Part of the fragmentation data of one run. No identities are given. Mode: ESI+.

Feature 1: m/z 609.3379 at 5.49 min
strong (>30%): 180.105 303.175
medium (5-30%): 124.078 138.094 164.073 287.144 484.252
weak (<5%): 120.083 182.084

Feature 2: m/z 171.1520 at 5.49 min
strong (>30%): 72.046 83.087 89.072 171.152
medium (5-30%): 55.055 100.114 111.082 148.980
weak (<5%): 89.941 145.961

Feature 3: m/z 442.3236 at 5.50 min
strong (>30%): 371.263 389.274
medium (5-30%): 81.071 93.071 95.087 105.071 107.087 119.087 131.087 133.103 145.103 147.119 159.119 171.119 173.136 199.151 213.167 261.152

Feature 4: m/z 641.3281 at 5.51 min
strong (>30%): 108.082 112.041 124.078 148.078 150.094 166.089 180.105 305.117 430.204 432.219 641.326
medium (5-30%): 84.046 106.067 162.093 275.180 303.175 412.191 414.207

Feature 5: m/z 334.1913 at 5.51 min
strong (>30%): 69.071 97.066 101.061 113.061
medium (5-30%): 55.055 57.035 59.050 71.050 79.055 95.087 99.046 109.066 111.046 111.082 115.077 123.082 131.072 149.062

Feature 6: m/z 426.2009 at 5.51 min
strong (>30%): 165.094
medium (5-30%): 93.071 107.087 109.103 126.024 137.098 149.098 177.094 189.094 203.110 205.126 208.067 283.173 301.184 426.201
weak (<5%): 55.055 67.055 121.103

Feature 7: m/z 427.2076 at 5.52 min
strong (>30%): 165.094 427.208
medium (5-30%): 109.103 126.024 137.098 164.086 166.097 176.086 203.110 204.114 205.126 301.183 302.190
weak (<5%): 121.067

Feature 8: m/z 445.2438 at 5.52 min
strong (>30%): 165.094
medium (5-30%): 137.098 276.130 428.217
weak (<5%): 109.103 123.119 126.024

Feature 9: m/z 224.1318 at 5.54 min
strong (>30%): 93.071 165.057 224.132
medium (5-30%): 58.066 60.082 79.055 91.056 119.051 121.067
weak (<5%): 77.040 95.051 103.056 105.047 113.965 200.976

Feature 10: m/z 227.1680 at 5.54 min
strong (>30%): 209.157
medium (5-30%): 57.071 153.094 227.168
weak (<5%): 125.098

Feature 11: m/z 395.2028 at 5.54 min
strong (>30%): 212.110 226.126 271.124 272.132 395.203
medium (5-30%): 96.082 120.083 124.078 198.094 254.121
weak (<5%): 81.071 105.072 172.960 196.115 197.086

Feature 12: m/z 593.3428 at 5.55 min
strong (>30%): 285.164 343.170 344.178 593.342
medium (5-30%): 136.078 164.073 180.105 211.126 212.134 225.142 270.140 271.149 283.148 301.160 303.174 345.180 468.255 469.264

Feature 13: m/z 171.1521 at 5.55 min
strong (>30%): 72.046 89.072 171.152
medium (5-30%): 55.055 83.087
weak (<5%): 148.979

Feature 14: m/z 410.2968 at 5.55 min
strong (>30%): 257.157 321.226 339.237 357.247 375.259
medium (5-30%): 81.071 93.071 119.087 169.104 171.120 195.121 211.151 213.131 221.136 231.143 239.146 277.198 283.174

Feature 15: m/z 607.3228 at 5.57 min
strong (>30%): 148.078 166.089 291.175
medium (5-30%): 106.067 124.078 180.105 273.164 303.175 305.153 359.165 589.312

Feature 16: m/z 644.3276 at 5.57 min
strong (>30%): 162.094 180.105 206.084
medium (5-30%): 120.083 132.083 138.094 148.078 166.089 519.241 644.327
weak (<5%): 83.087 134.099 224.095 501.230

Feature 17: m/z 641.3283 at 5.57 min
strong (>30%): 108.082 112.041 124.078 150.094 162.094 166.089 180.105 303.175 432.219
medium (5-30%): 84.046 148.078 206.084 305.118 308.118 398.213 430.206 516.239 641.326

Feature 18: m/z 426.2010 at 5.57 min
strong (>30%): 165.094 301.185 426.201
medium (5-30%): 55.055 93.071 97.102 107.087 109.103 126.024 137.062 137.098 149.098 177.094 189.094 203.110 205.126 283.173 373.277

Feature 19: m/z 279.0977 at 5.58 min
strong (>30%): 149.026 219.060 279.098
medium (5-30%): 201.049 204.047
weak (<5%): 57.071 92.051 108.046 124.089 171.038 173.052

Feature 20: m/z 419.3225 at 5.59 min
strong (>30%): 57.071 71.087 85.102 149.026
medium (5-30%): 121.030 127.150 130.984 167.037 410.178
weak (<5%): 389.290

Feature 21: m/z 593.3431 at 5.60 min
strong (>30%): 285.164 343.170 344.178 593.342
medium (5-30%): 136.078 164.073 180.105 211.126 212.134 225.142 269.133 270.140 271.148 283.148 468.256 469.264

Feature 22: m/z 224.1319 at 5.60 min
strong (>30%): 93.071 165.057 224.132
medium (5-30%): 58.066 60.082 79.056 91.056 119.051 121.067
weak (<5%): 95.051 103.056 105.046 113.966 155.977 159.972

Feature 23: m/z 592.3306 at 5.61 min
strong (>30%): 343.170 344.174 592.329
medium (5-30%): 136.078 137.081 164.073 180.105 211.127 212.131 225.142 466.240 467.247 468.249
weak (<5%): 165.077 284.154

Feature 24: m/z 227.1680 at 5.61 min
strong (>30%): 209.157
medium (5-30%): 57.071 125.098 153.094 227.167

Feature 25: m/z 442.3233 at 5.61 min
strong (>30%): 272.132 371.263 389.274
medium (5-30%): 81.071 93.071 95.087 105.071 107.087 119.087 133.103 145.103 147.119 159.119 171.120 199.152 213.167 254.122 261.152

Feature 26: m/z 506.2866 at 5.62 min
strong (>30%): 355.268 373.279
medium (5-30%): 79.055 81.071 93.071 95.087 105.072 107.087 119.087 131.088 133.104 135.119 145.103 147.119 157.104 159.119 173.136 213.167

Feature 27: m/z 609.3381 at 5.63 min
strong (>30%): 148.078 150.094 166.089 168.105 291.175 293.190
medium (5-30%): 106.067 108.082 126.093 136.114 180.105 273.165 275.180
weak (<5%): 83.087 167.092 292.177 484.251 591.327

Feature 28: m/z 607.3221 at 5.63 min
strong (>30%): 148.078 166.089 291.175
medium (5-30%): 106.067 180.105 273.164 303.173

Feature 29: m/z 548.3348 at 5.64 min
strong (>30%): 379.305 397.316 415.327 468.375
medium (5-30%): 81.071 93.071 95.087 109.103 119.087 127.114 145.104 157.104 159.120 171.120 211.151 213.166 253.201 433.336

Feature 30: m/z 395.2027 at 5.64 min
strong (>30%): 226.126 271.124 272.132 395.202
medium (5-30%): 107.051 120.083 121.091 124.077 198.095 212.110 254.121 270.116
weak (<5%): 211.102

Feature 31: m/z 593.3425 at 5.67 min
strong (>30%): 285.164 343.170 344.177 593.341
medium (5-30%): 136.078 164.073 180.105 211.126 212.134 225.142 270.141 271.148 283.149 345.177 468.256 469.263
weak (<5%): 269.133

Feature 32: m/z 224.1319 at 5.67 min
strong (>30%): 93.071 165.057 224.132
medium (5-30%): 58.066 60.082 79.055 91.056 119.051 121.067
weak (<5%): 95.051 103.056 105.046 113.965 155.977 200.975

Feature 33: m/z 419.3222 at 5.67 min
strong (>30%): 57.071 71.087 85.102 149.026
medium (5-30%): 121.030 127.151 167.036
weak (<5%): 121.066 166.050

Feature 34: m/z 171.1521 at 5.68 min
strong (>30%): 72.046 89.072 171.152
medium (5-30%): 55.055 83.087 100.114
weak (<5%): 148.980

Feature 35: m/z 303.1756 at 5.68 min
strong (>30%): 124.078 180.105 243.153 303.175
medium (5-30%): 120.083 121.091 138.094 148.078 166.089 215.121 215.157 244.156
weak (<5%): 108.082 134.098 213.105 228.129 230.144

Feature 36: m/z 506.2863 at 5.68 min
strong (>30%): 355.268 373.280
medium (5-30%): 81.071 85.066 95.087 105.072 107.087 119.088 121.103 133.104 145.103 159.119 171.119 173.136 185.136 213.166 233.155 263.814

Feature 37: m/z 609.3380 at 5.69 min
strong (>30%): 148.078 166.089 168.105 291.175 293.191
medium (5-30%): 83.087 106.067 108.083 136.114 150.094 180.105 273.163 301.159 305.155 484.252 591.323
weak (<5%): 126.093 609.335

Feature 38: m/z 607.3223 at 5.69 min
strong (>30%): 148.078 166.089 180.105 291.175
medium (5-30%): 106.067 120.083 124.078 136.114 138.093 245.132 259.185 273.165 287.144 301.160 303.174 305.154
weak (<5%): 359.165

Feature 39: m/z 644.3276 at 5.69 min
strong (>30%): 162.094 180.105
medium (5-30%): 83.087 120.083 124.078 126.093 148.078 166.089 181.109 206.084 216.106 244.100 262.111 280.123 305.191 419.223 519.246 644.330

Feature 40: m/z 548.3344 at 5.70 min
strong (>30%): 397.316 415.327 468.375
medium (5-30%): 81.071 93.071 95.087 105.072 107.087 109.103 119.087 133.103 145.104 147.119 157.104 159.119 197.136 253.199 379.304

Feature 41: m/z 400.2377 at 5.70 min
strong (>30%): 107.051 108.083 168.105 169.108 274.148 275.151 294.194
medium (5-30%): 55.055 83.087 108.054 109.086 126.093 150.094 214.126 215.129 275.179 293.190 400.237

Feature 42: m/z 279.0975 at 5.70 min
strong (>30%): 149.026 219.060 279.097
medium (5-30%): 124.089 201.050 204.047
weak (<5%): 57.071 91.056 92.051 108.046 143.010 173.054 183.822

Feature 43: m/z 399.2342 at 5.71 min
strong (>30%): 107.051 108.082 168.105 274.148 293.190 399.234
medium (5-30%): 55.055 83.087 126.093 150.094 166.089 180.105 214.126 256.137 273.136 275.179 339.212 381.222

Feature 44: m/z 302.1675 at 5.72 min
strong (>30%): 243.153 302.167
medium (5-30%): 213.106 227.121 228.128 229.137 287.143
weak (<5%): 97.066 99.046 101.062 113.062 120.083 198.131 199.090 214.113 215.158 273.129 284.151

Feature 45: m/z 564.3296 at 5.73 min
strong (>30%): 413.310 431.321
medium (5-30%): 81.071 93.072 95.087 105.072 109.103 119.088 121.103 131.088 133.103 145.104 147.119 157.103 159.120 199.152 213.167 227.184

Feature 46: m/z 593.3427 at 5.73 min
strong (>30%): 285.164 343.170 344.178 593.342
medium (5-30%): 136.078 164.073 180.105 211.126 212.134 225.142 270.140 271.148 468.256 469.264
weak (<5%): 283.148 345.179

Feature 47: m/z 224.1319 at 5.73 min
strong (>30%): 93.071 165.057 224.132
medium (5-30%): 58.066 60.082 79.055 91.056 119.051 121.067
weak (<5%): 95.050 105.046 113.966 155.977

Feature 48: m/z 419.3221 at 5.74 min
strong (>30%): 57.071 71.087 85.103 149.026
medium (5-30%): 121.030 127.150
weak (<5%): 205.251 301.950

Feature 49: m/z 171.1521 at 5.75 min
strong (>30%): 72.045 89.072 171.152
medium (5-30%): 55.055 83.087

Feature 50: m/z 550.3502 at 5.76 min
strong (>30%): 381.321 399.332 417.343
medium (5-30%): 67.055 81.071 93.071 95.087 105.072 107.087 109.103 119.087 121.103 143.088 145.104 159.119 173.135 213.168 227.183

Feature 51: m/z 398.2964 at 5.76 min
strong (>30%): 253.199 272.132 273.136 327.237 345.248
medium (5-30%): 55.055 81.071 83.087 105.072 107.087 119.087 143.088 145.103 159.120 171.120 254.206 281.229 363.258

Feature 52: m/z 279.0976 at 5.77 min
strong (>30%): 149.026 219.061 279.097
medium (5-30%): 57.071 67.055 95.087 173.054 201.049 204.048
weak (<5%): 81.071 91.056 92.051 108.046 121.103 124.089 178.821

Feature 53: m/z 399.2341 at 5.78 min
strong (>30%): 107.051 108.082 168.105 274.148 293.190 399.234
medium (5-30%): 55.055 83.087 126.093 150.094 167.097 180.105 214.126 256.137 275.179 327.238 328.240 339.214

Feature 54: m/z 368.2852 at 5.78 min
strong (>30%): 297.226 315.237
medium (5-30%): 145.103 157.104 159.120 171.119 183.119 185.136 197.136 213.167 223.150 239.183 253.199 255.215 257.193 279.215 333.245 351.257

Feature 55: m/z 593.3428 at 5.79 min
strong (>30%): 285.164 343.170 344.178 593.342
medium (5-30%): 136.078 164.073 180.105 211.126 212.134 225.142 270.140 271.148 283.148 468.257 469.263
weak (<5%): 269.132

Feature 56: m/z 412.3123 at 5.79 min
strong (>30%): 341.252 359.263
medium (5-30%): 81.071 93.071 95.087 105.072 107.087 119.087 145.104 147.119 159.120 171.119 173.136 185.135 199.151 213.167 281.231 323.241

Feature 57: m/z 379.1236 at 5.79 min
strong (>30%): 165.021 285.080 379.123
medium (5-30%): 107.051 147.046 153.021 183.032 273.079
weak (<5%): 141.021

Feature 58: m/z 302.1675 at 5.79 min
strong (>30%): 243.153 302.167
medium (5-30%): 99.046 101.061 213.105 214.113 227.121 228.129 287.144
weak (<5%): 97.066 110.149 123.083 157.089 160.076 198.131 207.799 215.156 229.138

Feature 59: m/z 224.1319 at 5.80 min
strong (>30%): 93.071 165.057 224.131
medium (5-30%): 58.066 60.082 79.055 91.056 113.965 119.051 121.067
weak (<5%): 77.040 95.051 105.046 159.971 200.976

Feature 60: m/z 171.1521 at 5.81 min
strong (>30%): 72.046 89.072 171.152
medium (5-30%): 55.055 83.087 100.114

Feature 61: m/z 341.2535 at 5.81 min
strong (>30%): 341.252
medium (5-30%): 79.055 81.071 93.071 95.087 105.072 107.087 119.087 133.103 147.119 159.119 161.135 171.119 173.135 185.135 199.151 213.167 281.230

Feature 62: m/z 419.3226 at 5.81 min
strong (>30%): 57.071 71.087 85.103 149.026
medium (5-30%): 127.150 328.067 341.794
weak (<5%): 119.051 121.030

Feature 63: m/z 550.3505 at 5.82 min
strong (>30%): 381.320 399.332 417.342
medium (5-30%): 81.071 93.071 95.087 105.071 107.087 109.103 119.087 133.103 145.103 157.104 159.119 171.120 173.136 213.167 363.310

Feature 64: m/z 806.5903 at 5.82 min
strong (>30%): 341.253 359.263 412.312
medium (5-30%): 81.071 95.087 105.072 107.087 119.088 159.119 171.119 199.151 213.131 213.167 281.230 323.242 377.274
weak (<5%): 133.103 173.135

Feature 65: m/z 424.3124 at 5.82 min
strong (>30%): 335.242 353.253 371.263 389.274
medium (5-30%): 93.072 95.087 143.088 145.103 157.104 169.104 183.120 209.136 225.168 235.151 245.157 253.164 271.174 317.230

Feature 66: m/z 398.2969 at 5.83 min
strong (>30%): 253.199 327.237 345.247
medium (5-30%): 93.071 95.087 105.071 107.087 121.103 133.104 143.088 145.104 147.119 159.119 171.119 272.132 273.136 309.226 363.259

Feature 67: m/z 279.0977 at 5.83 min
strong (>30%): 149.026 219.060 279.098
medium (5-30%): 67.055 81.071 95.087 124.089 173.054 201.049 204.047
weak (<5%): 91.056 91.114 105.072 108.046 109.103 123.083 229.946

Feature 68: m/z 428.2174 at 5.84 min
strong (>30%): 136.114 165.094
medium (5-30%): 109.103 124.078 137.098 259.185 276.129 303.175
weak (<5%): 95.087 107.088 122.062

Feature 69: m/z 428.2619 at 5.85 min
strong (>30%): 136.114 165.094
medium (5-30%): 81.071 109.103 122.062 124.078 137.099 259.185 276.130 303.173
weak (<5%): 67.055

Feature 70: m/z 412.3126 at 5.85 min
strong (>30%): 341.253 359.263
medium (5-30%): 81.071 95.087 105.072 107.087 119.087 133.103 145.103 147.119 159.119 171.120 173.136 185.136 199.151 213.167 281.231 323.242

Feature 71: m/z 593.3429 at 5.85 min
strong (>30%): 285.164 343.170 344.178 593.342
medium (5-30%): 136.078 164.073 180.105 211.126 212.134 225.142 269.133 270.140 271.148 283.149 301.159 468.255 469.267

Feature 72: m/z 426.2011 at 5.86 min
strong (>30%): 81.071 159.119 165.094 203.110 301.187 354.257 355.268 373.278
medium (5-30%): 93.072 95.087 105.072 109.103 119.088 133.103 337.256 390.278 391.288 426.201

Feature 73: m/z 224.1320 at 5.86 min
strong (>30%): 93.071 165.057 224.132
medium (5-30%): 58.066 60.082 79.055 91.056 119.051 121.067
weak (<5%): 95.051 105.046 113.965 159.972

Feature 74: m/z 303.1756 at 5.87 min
strong (>30%): 124.078 180.105
medium (5-30%): 96.082 121.090 138.093 243.153 303.174
weak (<5%): 120.083

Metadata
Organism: Mus musculus
Mass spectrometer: Q Exactive
Dataset: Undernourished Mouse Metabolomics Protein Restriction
